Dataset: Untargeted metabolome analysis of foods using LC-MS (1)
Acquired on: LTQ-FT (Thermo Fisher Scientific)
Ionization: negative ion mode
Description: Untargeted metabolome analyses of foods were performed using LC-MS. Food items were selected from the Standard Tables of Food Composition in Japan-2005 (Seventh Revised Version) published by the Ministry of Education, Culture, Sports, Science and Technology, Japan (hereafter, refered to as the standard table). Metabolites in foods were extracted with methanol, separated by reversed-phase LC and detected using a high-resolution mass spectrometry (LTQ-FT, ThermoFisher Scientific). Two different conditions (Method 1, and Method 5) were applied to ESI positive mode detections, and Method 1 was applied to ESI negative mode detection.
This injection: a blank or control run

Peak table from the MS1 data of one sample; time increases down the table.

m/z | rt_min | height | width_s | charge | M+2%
690.504 | 66.89 | 1.7e3 | 10 | - | -
613.785 | 66.89 | 1.6e3 | 17 | - | -
789.144 | 66.89 | 1.4e3 | 23 | - | -
317.215 | 66.89 | 1.0e3 | 150 | - | -
552.413 | 66.89 | 8.3e2 | 53 | - | -
424.933 | 66.89 | 7.6e2 | 46 | - | -
502.188 | 66.89 | 6.0e2 | 17 | - | -
424.949 | 66.94 | 1.0e3 | 73 | - | -
460.360 | 66.94 | 8.7e2 | 30 | - | -
920.709 | 66.94 | 8.2e2 | 53 | - | -
502.213 | 66.94 | 6.7e2 | 33 | - | -
419.247 | 66.99 | 5.3e2 | 60 | - | -
690.526 | 67.05 | 1.7e3 | 33 | - | -
424.944 | 67.10 | 9.5e2 | 23 | - | -
394.591 | 67.10 | 8.4e2 | 40 | - | -
325.184 | 67.21 | 1.2e3 | 70 | - | -
331.195 | 67.27 | 1.3e3 | 40 | - | -
920.722 | 67.27 | 7.9e2 | 24 | - | -
406.902 | 67.27 | 6.9e2 | 68 | - | -
613.822 | 67.33 | 1.7e3 | 40 | - | -
552.439 | 67.33 | 1.2e3 | 47 | - | -
502.220 | 67.33 | 6.4e2 | 34 | - | -
394.605 | 67.44 | 6.7e2 | 57 | - | -
187.134 | 67.44 | 6.0e2 | 30 | - | -
405.268 | 67.44 | 5.9e2 | 74 | - | -
613.788 | 67.50 | 1.4e3 | 34 | - | -
789.150 | 67.50 | 1.0e3 | 34 | - | -
502.189 | 67.50 | 5.4e2 | 14 | - | -
690.554 | 67.55 | 1.5e3 | 41 | - | -
552.452 | 67.55 | 1.1e3 | 24 | - | -
789.205 | 67.55 | 1.1e3 | 17 | - | -
424.964 | 67.55 | 8.7e2 | 20 | - | -
502.232 | 67.55 | 6.6e2 | 40 | - | -
359.262 | 67.61 | 6.6e2 | 94 | - | -
257.176 | 67.61 | 5.3e2 | 87 | - | -
373.045 | 67.67 | 1.2e3 | 17 | - | -
303.200 | 67.67 | 1.1e3 | 387 | - | -
690.541 | 67.72 | 2.0e3 | 64 | - | -
299.026 | 67.72 | 6.5e2 | 20 | - | -
453.199 | 67.84 | 5.5e2 | 41 | - | -
424.951 | 67.89 | 1.1e3 | 27 | - | -
339.236 | 67.95 | 9.9e2 | 51 | - | -
460.361 | 67.95 | 6.8e2 | 47 | - | -
1104.837 | 68.00 | 7.2e2 | 47 | - | -
920.709 | 68.00 | 7.1e2 | 47 | - | -
387.221 | 68.06 | 6.7e2 | 61 | - | -
690.501 | 68.17 | 1.8e3 | 27 | - | -
371.226 | 68.17 | 1.5e3 | 51 | - | -
789.140 | 68.17 | 1.3e3 | 27 | - | -
552.404 | 68.23 | 1.3e3 | 24 | - | -
424.929 | 68.23 | 9.2e2 | 27 | - | -
394.578 | 68.23 | 8.8e2 | 20 | - | -
375.257 | 68.23 | 8.4e2 | 134 | - | -
460.339 | 68.23 | 6.8e2 | 24 | - | -
613.780 | 68.29 | 1.7e3 | 24 | - | -
690.515 | 68.29 | 1.6e3 | 27 | - | -
613.788 | 68.29 | 1.5e3 | 24 | - | -
789.157 | 68.29 | 1.4e3 | 27 | - | -
920.678 | 68.29 | 7.0e2 | 20 | - | -
303.200 | 68.34 | 1.3e3 | 67 | 1 | -
453.253 | 68.40 | 6.7e2 | 171 | - | -
789.170 | 68.46 | 1.4e3 | 24 | - | -
339.236 | 68.46 | 1.0e3 | 17 | - | -
394.594 | 68.46 | 9.5e2 | 30 | - | -
460.355 | 68.46 | 8.0e2 | 17 | - | -
502.210 | 68.46 | 7.7e2 | 37 | - | -
269.176 | 68.46 | 6.0e2 | 74 | - | -
396.242 | 68.51 | 1.0e3 | 20 | - | -
394.584 | 68.51 | 8.6e2 | 41 | - | -
347.226 | 68.51 | 6.1e2 | 78 | - | -
359.262 | 68.51 | 5.8e2 | 23 | - | -
1381.021 | 68.57 | 1.2e3 | 20 | - | -
545.260 | 68.57 | 5.6e2 | 17 | - | -
613.812 | 68.62 | 1.6e3 | 20 | - | -
789.186 | 68.62 | 1.2e3 | 20 | - | -
406.902 | 68.62 | 8.2e2 | 37 | - | -
373.045 | 68.68 | 1.9e3 | 16 | 1 | -
552.428 | 68.68 | 1.1e3 | 43 | - | -
299.027 | 68.68 | 9.3e2 | 16 | - | -
518.965 | 68.68 | 6.4e2 | 420 | - | -
313.238 | 68.73 | 5.6e2 | 67 | - | -
359.208 | 68.73 | 5.2e2 | 77 | - | -
613.823 | 68.79 | 7.4e2 | 23 | - | -
789.156 | 68.84 | 1.5e3 | 20 | - | -
552.414 | 68.84 | 1.4e3 | 20 | - | -
424.937 | 68.84 | 1.2e3 | 20 | - | -
1380.993 | 68.84 | 1.1e3 | 26 | - | -
394.589 | 68.84 | 1.0e3 | 76 | - | -
502.196 | 68.84 | 8.4e2 | 20 | - | -
1348.939 | 68.84 | 7.9e2 | 23 | - | -
460.350 | 68.84 | 7.7e2 | 63 | - | -
920.684 | 68.84 | 7.7e2 | 46 | - | -
1118.882 | 68.84 | 5.7e2 | 1272 | - | -
690.485 | 68.84 | 5.6e2 | 60 | - | -
271.191 | 68.90 | 5.2e2 | 50 | - | -
394.584 | 68.95 | 9.8e2 | 46 | - | -
367.195 | 68.95 | 6.5e2 | 224 | - | -
345.210 | 68.95 | 5.4e2 | 60 | - | -
460.360 | 69.06 | 6.8e2 | 46 | - | -
613.777 | 69.12 | 2.0e3 | 13 | - | -
